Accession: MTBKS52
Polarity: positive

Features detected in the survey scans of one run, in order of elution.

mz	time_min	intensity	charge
223.992	12.28	1.5e1	-
493.298	12.29	2.1e1	-
480.293	12.29	1.6e1	-
128.952	12.30	2.5e1	-
141.981	12.31	3.3e1	-
415.214	12.32	1.8e1	-
449.275	12.32	1.7e1	-
141.953	12.34	4.4e1	-
143.956	12.35	3.9e1	-
112.515	12.35	2.5e1	-
283.226	12.35	2.4e1	-
158.960	12.36	5.5e1	-
130.965	12.36	1.9e1	-
335.254	12.37	3.6e1	-
154.966	12.37	2.0e1	-
157.080	12.37	1.6e1	-
223.984	12.38	1.8e1	-
145.952	12.39	2.2e1	-
113.012	12.40	2.8e1	-
561.390	12.40	2.6e1	-
115.967	12.40	2.2e1	-
141.958	12.42	4.8e1	-
556.439	12.42	1.5e1	-
125.966	12.42	1.3e1	-
186.963	12.43	4.3e1	-
539.314	12.43	1.4e1	-
523.348	12.44	5.5e1	-
143.961	12.46	4.2e1	-
113.960	12.46	3.9e1	-
112.512	12.46	2.0e1	-
141.986	12.47	2.0e1	-
165.986	12.47	2.0e1	-
157.077	12.49	1.8e1	-
468.373	12.49	1.8e1	-
140.991	12.50	2.7e1	-
561.381	12.50	2.4e1	-
518.356	12.50	1.7e1	-
128.949	12.51	2.0e1	-
184.981	12.52	4.2e1	-
113.964	12.53	3.9e1	-
523.353	12.54	4.1e1	-
117.956	12.54	1.7e1	-
100.010	12.55	1.7e1	-
143.961	12.56	4.5e1	-
157.081	12.56	1.8e1	-
517.361	12.57	6.2e1	1
158.956	12.57	4.3e1	-
149.024	12.57	2.1e1	-
184.977	12.57	4.1e1	-
186.971	12.57	2.6e1	-
139.985	12.58	6.4e1	-
142.986	12.59	1.5e1	-
455.195	12.59	1.3e1	-
556.433	12.60	2.3e1	-
415.286	12.60	1.4e1	-
128.945	12.61	1.6e1	-
301.131	12.62	2.7e1	-
165.980	12.62	2.1e1	-
512.403	12.63	3.4e1	-
186.960	12.64	3.3e1	-
112.514	12.66	2.6e1	-
154.962	12.66	1.7e1	-
178.985	12.67	1.3e1	-
143.958	12.68	4.4e1	-
157.079	12.68	1.7e1	-
110.015	12.68	3.4e1	-
468.379	12.68	3.4e1	-
184.981	12.71	4.8e1	-
407.331	12.71	2.8e1	-
301.137	12.71	2.6e1	-
512.412	12.71	2.5e1	-
149.023	12.71	2.1e1	-
561.389	12.73	2.2e1	-
223.986	12.73	1.9e1	-
141.956	12.73	4.8e1	-
111.979	12.73	1.4e1	-
386.292	12.74	2.0e1	-
140.954	12.74	1.6e1	-
491.273	12.75	2.3e1	-
182.961	12.76	3.5e1	-
424.347	12.76	1.9e1	-
338.272	12.77	3.4e1	-
100.007	12.77	1.6e1	-
407.335	12.78	2.5e1	-
138.973	12.79	1.5e1	-
137.960	12.79	1.3e1	-
517.354	12.80	2.9e1	-
154.961	12.80	2.3e1	-
531.263	12.81	6.2e1	-
125.967	12.81	2.0e1	-
223.981	12.81	1.8e1	-
531.255	12.83	4.7e1	-
165.981	12.83	2.4e1	-
128.949	12.84	1.9e1	-
407.329	12.84	2.4e1	-
338.269	12.85	3.5e1	-
223.984	12.85	2.5e1	-
474.342	12.86	2.3e1	-
157.996	12.88	1.3e1	-
385.288	12.90	8.2e1	-
